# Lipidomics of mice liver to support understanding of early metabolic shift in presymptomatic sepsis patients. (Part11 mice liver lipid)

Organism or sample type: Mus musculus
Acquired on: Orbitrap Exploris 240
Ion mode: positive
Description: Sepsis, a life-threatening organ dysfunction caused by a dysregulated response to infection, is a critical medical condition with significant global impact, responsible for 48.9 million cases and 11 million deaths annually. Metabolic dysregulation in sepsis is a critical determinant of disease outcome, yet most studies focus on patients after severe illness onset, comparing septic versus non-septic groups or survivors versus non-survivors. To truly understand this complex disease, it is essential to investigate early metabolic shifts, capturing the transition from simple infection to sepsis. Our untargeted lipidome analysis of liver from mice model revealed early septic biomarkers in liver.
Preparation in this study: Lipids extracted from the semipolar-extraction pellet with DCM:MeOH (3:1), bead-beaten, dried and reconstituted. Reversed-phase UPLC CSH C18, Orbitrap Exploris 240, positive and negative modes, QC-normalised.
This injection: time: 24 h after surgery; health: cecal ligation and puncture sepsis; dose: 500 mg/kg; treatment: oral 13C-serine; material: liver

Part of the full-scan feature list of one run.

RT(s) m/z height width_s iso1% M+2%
288 528.411 1.7e5 7 - -
288 703.215 1.4e5 12 - -
288 814.560 1.4e5 3 - -
289 821.535 1.4e5 4 - -
290 838.559 8.2e5 7 58 -
290 220.935 1.8e5 53 - -
290 553.197 2.2e5 5 - -
291 751.619 6.6e5 5 46 14
291 376.313 4.6e5 5 47 -
294 783.110 1.7e5 5 74 65
295 790.211 6.8e5 5 69 56
295 842.590 2.2e5 7 54 22
295 745.154 1.6e5 5 - -
295 746.154 1.3e5 5 76 39
296 866.589 1.3e5 7 - -
296 804.223 1.2e5 5 70 57
297 836.199 1.6e5 7 85 83
297 696.482 1.2e5 4 38 -
298 645.476 2.8e5 6 82 -
300 519.139 1.2e5 5 - -
300 754.538 9.9e5 7 48 16
302 878.569 9.3e5 6 61 22
302 786.507 1.9e5 5 48 -
305 429.373 4.7e5 5 - -
305 430.377 2.2e5 5 24 -
306 469.365 4.2e5 5 48 10
306 448.391 1.6e5 5 43 -
306 772.549 2.1e5 6 56 25
307 590.481 1.9e5 5 41 -
310 778.538 1.3e6 7 55 -
311 788.543 5.1e5 6 51 -
311 900.560 3.7e5 5 65 20
313 678.532 3.2e5 8 44 12
313 627.424 1.8e5 6 45 -
313 650.501 1.2e5 7 41 -
315 686.182 3.3e5 5 60 51
315 802.536 1.9e5 7 50 -
315 669.155 1.4e5 5 52 46
316 645.476 1.3e5 7 71 -
316 818.241 2.0e5 5 71 57
317 804.226 3.9e5 6 77 61
317 783.110 2.7e5 6 80 71
317 634.507 1.2e5 6 49 -
317 842.590 1.2e5 9 56 -
318 767.135 2.9e5 6 64 53
319 462.147 6.1e5 7 36 23
319 445.120 3.6e5 8 37 24
319 701.559 1.6e5 7 49 -
319 766.538 1.2e5 6 49 -
320 811.522 6.0e5 6 39 12
320 830.494 2.0e5 7 57 -
320 790.557 1.9e5 5 60 -
321 836.523 1.7e5 6 61 -
321 846.460 1.1e5 7 - -
321 826.535 1.8e5 12 56 -
321 426.431 1.5e5 5 37 -
323 914.681 1.1e5 32 - -
324 698.274 6.4e5 6 70 43
324 593.158 3.8e5 5 60 41
324 912.198 3.0e5 6 77 74
324 762.507 2.3e5 7 62 -
324 611.365 2.2e5 5 51 -
324 940.228 1.4e5 5 69 65
324 721.695 1.3e5 4 - -
325 684.454 2.9e5 5 59 15
325 355.070 1.4e5 5 - -
325 656.424 1.3e5 5 - -
325 914.347 1.4e5 8 - -
325 726.304 1.2e5 6 - -
326 834.528 1.5e5 9 - -
327 716.230 1.6e5 5 58 42
328 704.520 1.6e5 20 - -
329 630.545 3.3e5 5 48 12
330 557.457 3.4e5 5 40 -
330 880.582 1.9e5 7 - -
330 837.620 1.7e5 7 61 43
330 419.315 1.4e5 10 - -
331 859.533 1.1e6 6 52 16
331 881.515 8.2e5 6 57 16
331 736.492 2.2e5 6 46 -
331 719.540 1.3e5 5 - -
331 933.694 1.3e5 16 38 -
331 754.538 9.8e5 7 52 15
331 599.504 7.8e5 6 47 11
331 897.481 5.1e5 6 56 15
331 791.212 4.1e5 5 71 38
331 903.498 2.5e5 6 59 16
331 965.467 2.0e5 6 64 19
331 818.241 1.8e5 5 - -
331 819.242 1.5e5 5 82 43
332 762.180 5.4e5 6 72 58
332 790.211 4.7e5 5 - -
332 804.225 1.6e5 5 75 68
332 1034.798 1.3e5 5 54 -
332 767.136 1.2e5 5 75 45
333 517.903 4.7e5 5 69 -
333 783.110 1.2e5 5 59 64
335 768.555 1.9e5 8 - -
337 738.506 4.2e5 7 52 16
338 557.457 1.9e5 5 - -
339 912.197 3.4e5 7 - -
339 940.229 2.3e5 5 79 76
339 705.029 1.4e5 6 - -
339 434.762 1.2e5 8 - -
339 914.522 3.0e5 7 55 32
339 774.563 2.7e5 6 47 -
339 612.200 1.5e5 7 61 41
339 982.508 1.5e5 5 67 -
339 704.779 1.3e5 11 60 -
340 913.199 3.4e5 5 84 -
340 886.553 2.3e5 6 26 -
340 868.525 2.1e5 6 58 31
340 920.540 1.9e5 5 64 -
340 943.227 1.1e5 5 - -
341 698.499 5.4e5 5 49 -
341 754.565 4.8e5 5 52 -
341 907.532 2.6e5 6 - -
341 203.086 2.6e5 10 - -
341 726.530 2.4e5 6 51 -
341 740.546 1.8e5 5 - -
341 435.263 1.2e5 5 - -
341 625.519 2.6e5 6 48 -
341 923.498 1.8e5 6 57 -
341 742.539 1.2e5 9 66 -
342 787.523 5.8e5 6 38 -
342 835.534 4.7e5 6 50 21
342 885.549 3.9e5 6 - -
342 822.460 1.7e5 5 39 -
342 873.482 1.6e5 6 53 -
342 953.041 1.4e5 10 - -
342 929.510 1.1e5 5 - -
343 812.523 5.0e5 6 56 -
343 575.504 3.5e5 6 53 -
343 857.515 3.3e5 6 55 -
343 806.496 2.5e5 6 49 -
343 203.081 1.8e5 8 - -
343 908.537 1.7e5 6 - -
343 765.058 1.5e5 6 - -
343 802.535 2.4e5 7 41 -
344 742.244 4.5e5 5 67 47
344 719.289 1.4e5 19 - -
344 864.231 1.3e5 4 - -
344 865.231 1.3e5 7 - -
344 714.215 1.2e5 7 - -
345 752.520 2.5e5 7 41 -
345 740.876 1.2e5 7 - -
345 424.363 1.2e5 74 - -
345 866.229 1.2e5 3 - -
346 557.457 3.0e5 7 39 -
346 836.199 2.8e5 7 73 85
347 826.536 1.6e5 7 66 -
349 912.197 5.4e5 6 76 72
349 810.528 2.7e5 8 62 -
349 968.260 2.5e5 7 - -
350 689.559 6.0e5 7 49 14
350 969.260 2.5e5 6 91 57
350 940.228 2.5e5 7 95 80
352 902.575 2.8e5 7 - -
352 654.247 2.2e5 5 59 49
352 861.549 1.2e5 7 58 -
353 878.575 4.3e5 7 59 21
354 814.536 1.2e5 7 50 -
355 517.902 1.8e5 7 70 -
356 750.548 1.2e5 5 71 -
357 592.494 1.3e5 17 - -
358 762.180 5.4e5 7 72 59
358 790.211 2.8e5 6 67 51
359 756.464 1.2e5 7 - -
359 593.157 1.2e5 5 57 -
361 620.525 2.2e5 5 - -
361 514.395 1.3e5 34 - -
362 452.394 1.3e5 73 - -
362 557.457 2.7e5 7 - -
362 597.449 2.0e5 3 - -
362 865.510 1.9e5 5 - -
362 648.556 1.6e5 7 - -
362 728.523 1.4e5 2 - -
363 890.522 3.6e5 7 - -
363 236.168 2.4e5 5 - -
363 896.540 2.1e5 5 - -
363 602.447 1.2e5 6 - -
364 844.525 5.8e5 5 67 55
364 686.186 4.3e5 3 57 -
364 810.504 3.6e5 7 59 -
364 730.244 3.1e5 4 - -
364 962.531 2.1e5 3 - -
364 228.105 2.0e5 78 - -
364 520.333 1.1e5 4 - -
364 856.585 1.1e6 8 56 -
364 819.573 6.8e5 10 - -
364 702.214 6.8e5 6 62 48
364 902.574 3.9e5 7 78 -
364 936.513 2.3e5 5 - -
365 818.511 5.2e5 5 43 -
365 685.187 4.2e5 5 - -
365 794.509 3.9e5 4 61 -
365 864.509 3.5e5 10 - -
365 496.421 1.3e5 78 - -
366 932.495 2.6e5 3 - -
366 870.523 1.9e5 7 - -
